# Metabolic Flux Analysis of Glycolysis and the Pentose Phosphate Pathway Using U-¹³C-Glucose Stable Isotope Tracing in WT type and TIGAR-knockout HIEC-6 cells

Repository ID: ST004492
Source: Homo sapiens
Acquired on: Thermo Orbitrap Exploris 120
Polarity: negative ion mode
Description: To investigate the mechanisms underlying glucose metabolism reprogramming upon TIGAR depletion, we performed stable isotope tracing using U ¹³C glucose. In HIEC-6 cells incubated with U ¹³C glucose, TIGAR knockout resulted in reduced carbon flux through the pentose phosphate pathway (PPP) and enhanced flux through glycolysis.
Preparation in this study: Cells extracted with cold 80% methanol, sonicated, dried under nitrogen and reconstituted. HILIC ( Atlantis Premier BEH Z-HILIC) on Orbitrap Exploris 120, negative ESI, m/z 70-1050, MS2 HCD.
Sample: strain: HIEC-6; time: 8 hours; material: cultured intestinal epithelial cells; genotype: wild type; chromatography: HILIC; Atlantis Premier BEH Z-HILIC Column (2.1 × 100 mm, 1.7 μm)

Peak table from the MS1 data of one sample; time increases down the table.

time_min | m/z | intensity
5.32 | 168.9924 | 2.0e5
5.32 | 303.0834 | 2.0e5
5.32 | 106.0695 | 1.8e5
5.32 | 152.0023 | 1.8e5
5.32 | 521.9835 | 1.8e5
5.32 | 129.0194 | 1.7e5
5.32 | 274.9501 | 1.7e5
5.33 | 168.0278 | 1.7e6
5.33 | 215.9606 | 1.5e6
5.33 | 201.9813 | 1.4e6
5.33 | 359.0448 | 1.2e6
5.33 | 350.0165 | 1.2e6
5.33 | 104.0628 | 1.1e6
5.33 | 98.0247 | 1.1e6
5.33 | 203.0866 | 8.9e5
5.33 | 339.0695 | 7.8e5
5.33 | 102.9320 | 7.2e5
5.33 | 187.9841 | 6.7e5
5.33 | 105.0661 | 5.6e5
5.33 | 163.9657 | 5.0e5
5.33 | 351.0256 | 4.6e5
5.33 | 249.9847 | 4.5e5
5.33 | 528.0798 | 4.3e5
5.33 | 225.9813 | 4.1e5
5.33 | 540.0359 | 3.9e5
5.33 | 137.9653 | 3.7e5
5.33 | 373.0076 | 3.5e5
5.33 | 132.9235 | 3.3e5
5.33 | 320.0979 | 2.9e5
5.33 | 244.9740 | 2.8e5
5.33 | 565.0224 | 2.7e5
5.33 | 542.0422 | 2.7e5
5.33 | 341.0762 | 2.7e5
5.33 | 204.0514 | 2.0e5
5.33 | 250.9880 | 1.9e5
5.33 | 506.0854 | 1.9e5
5.33 | 375.0190 | 1.9e5
5.33 | 141.9877 | 1.9e5
5.33 | 170.0573 | 1.8e5
5.33 | 181.9763 | 1.7e6
5.33 | 202.0788 | 1.4e6
5.33 | 84.9387 | 1.1e6
5.33 | 371.9983 | 8.8e5
5.33 | 372.9633 | 8.4e5
5.33 | 228.9607 | 5.6e5
5.33 | 218.0670 | 5.5e5
5.33 | 209.9500 | 4.0e5
5.33 | 221.0771 | 3.8e5
5.33 | 211.0282 | 3.8e5
5.33 | 121.9704 | 3.5e5
5.33 | 203.9880 | 3.2e5
5.33 | 103.9494 | 3.1e5
5.33 | 248.9778 | 3.0e5
5.33 | 309.0399 | 2.8e5
5.33 | 133.0521 | 2.4e5
5.33 | 550.0618 | 2.2e5
5.33 | 430.0015 | 2.1e5
5.33 | 225.9661 | 2.1e5
5.33 | 180.8421 | 2.0e5
5.33 | 321.0024 | 1.9e5
5.33 | 156.9598 | 1.8e5
5.33 | 169.9736 | 1.8e5
5.33 | 168.9670 | 1.8e5
5.33 | 353.0370 | 1.8e5
5.33 | 266.9090 | 1.8e5
5.33 | 199.9657 | 1.7e5
5.34 | 111.0088 | 7.7e5
5.34 | 239.0772 | 5.4e5
5.34 | 374.0050 | 4.0e5
5.34 | 115.0037 | 3.0e5
5.34 | 307.1147 | 2.8e5
5.34 | 228.9446 | 2.6e5
5.34 | 317.9923 | 2.5e5
5.34 | 140.9811 | 2.4e5
5.34 | 120.0316 | 2.2e5
5.34 | 253.9875 | 2.0e5
5.34 | 230.9707 | 1.9e5
5.34 | 219.9821 | 1.7e5
5.34 | 173.0091 | 7.6e5
5.34 | 339.0024 | 3.1e5
5.34 | 178.8441 | 2.3e5
5.34 | 360.0481 | 1.8e5
5.34 | 203.0561 | 1.7e5
5.35 | 88.0404 | 7.6e5
5.35 | 250.0309 | 4.4e5
5.35 | 125.9653 | 3.1e5
5.35 | 231.0235 | 1.9e5
5.35 | 336.0010 | 1.7e5
5.35 | 327.0291 | 1.7e5
5.35 | 136.8917 | 1.8e6
5.35 | 158.9391 | 1.7e6
5.35 | 135.8948 | 6.3e5
5.35 | 301.0654 | 4.1e5
5.35 | 132.9002 | 3.3e5
5.35 | 143.9758 | 2.6e5
5.35 | 303.0722 | 2.0e5
5.36 | 135.0403 | 2.8e5
5.36 | 218.8520 | 2.1e5
5.36 | 247.9711 | 5.6e5
5.36 | 316.8901 | 4.3e5
5.36 | 238.9128 | 3.5e5
5.36 | 426.1617 | 2.5e5
5.37 | 248.9689 | 8.8e5
5.37 | 177.9031 | 3.4e5
5.37 | 225.0993 | 2.7e5
5.37 | 135.8948 | 6.1e5
5.37 | 196.9027 | 4.5e5
5.37 | 273.8831 | 2.8e5
5.37 | 236.0152 | 1.9e5
5.37 | 135.0409 | 1.7e5
5.38 | 128.0353 | 7.1e5
5.38 | 78.9590 | 2.3e5
5.38 | 136.8917 | 1.7e6
5.38 | 192.9114 | 1.1e6
5.38 | 236.9528 | 9.2e5
5.38 | 176.8953 | 8.2e5
5.38 | 100.9336 | 2.4e5
5.39 | 117.9287 | 1.5e6
5.39 | 272.8832 | 1.3e6
5.40 | 136.8917 | 1.5e6
5.41 | 118.9269 | 4.4e5
5.41 | 196.9044 | 2.4e5
5.41 | 203.0230 | 3.1e5
5.42 | 192.9114 | 1.0e6
5.42 | 176.8953 | 7.3e5
5.42 | 305.0231 | 2.3e5
5.42 | 136.8917 | 1.6e6
5.42 | 117.9287 | 1.5e6
5.42 | 158.9391 | 1.3e6
5.42 | 223.0200 | 1.9e5
5.43 | 135.8948 | 5.9e5
5.43 | 78.9590 | 2.6e5
5.43 | 114.9341 | 6.7e5
5.43 | 345.1415 | 2.0e5
5.44 | 116.9725 | 3.5e5
5.44 | 283.0286 | 1.9e5
5.44 | 269.0813 | 7.8e5
5.45 | 158.9391 | 1.2e6
5.46 | 202.0263 | 2.9e5
5.47 | 188.0565 | 4.8e5
5.47 | 211.9292 | 2.3e5
5.47 | 399.9796 | 1.9e5
5.47 | 387.0261 | 1.7e5
5.47 | 174.0407 | 4.0e5
5.47 | 116.9725 | 3.3e5
5.47 | 128.0353 | 3.0e5
5.48 | 481.9829 | 3.0e5
5.48 | 317.9768 | 2.2e5
5.48 | 323.1460 | 1.7e5
5.49 | 136.8917 | 1.6e6
5.49 | 135.8948 | 5.9e5
5.49 | 480.9850 | 1.9e5
5.49 | 130.0510 | 3.7e5
5.50 | 88.0404 | 4.6e5
5.50 | 114.0197 | 4.1e5
5.50 | 273.9661 | 3.9e5
5.50 | 203.0230 | 3.1e5
5.50 | 156.0302 | 1.8e5
5.53 | 99.0088 | 4.0e5
5.53 | 174.0164 | 2.2e5
5.54 | 96.9696 | 4.1e5
5.54 | 190.9860 | 2.3e5
5.54 | 135.8948 | 5.9e5
5.54 | 78.9590 | 4.3e5
5.54 | 316.8901 | 2.4e5
5.55 | 132.9002 | 3.8e5
5.55 | 732.0405 | 2.4e5
5.55 | 193.9027 | 2.0e5
5.55 | 480.1836 | 1.9e5
5.55 | 273.9418 | 5.5e5
5.55 | 710.0619 | 2.6e5
5.55 | 748.0155 | 1.7e5
5.56 | 199.8510 | 6.8e5
5.56 | 650.0377 | 6.3e5
5.56 | 305.5436 | 4.0e5
5.56 | 563.0686 | 3.0e5
5.56 | 639.0475 | 2.2e5
5.56 | 726.0343 | 2.1e5
5.56 | 270.9317 | 2.1e5
5.56 | 704.0049 | 2.0e5
5.56 | 634.0341 | 1.8e5
5.56 | 711.0167 | 1.8e5
5.56 | 179.8921 | 1.5e6
5.56 | 214.8593 | 1.5e6
5.56 | 617.1111 | 1.3e6
5.56 | 634.0763 | 1.3e6
5.56 | 302.5335 | 1.2e6
5.56 | 712.0195 | 9.5e5
5.56 | 218.8519 | 8.0e5
5.56 | 201.0710 | 6.5e5
5.56 | 619.1177 | 5.6e5
5.56 | 111.0200 | 5.5e5
5.56 | 662.9920 | 5.0e5
5.56 | 494.0470 | 4.5e5
5.56 | 636.0829 | 4.3e5
5.56 | 270.9228 | 4.1e5
5.56 | 364.9677 | 4.1e5
5.56 | 253.9156 | 3.7e5
5.56 | 235.9049 | 3.5e5
5.56 | 159.9392 | 3.3e5
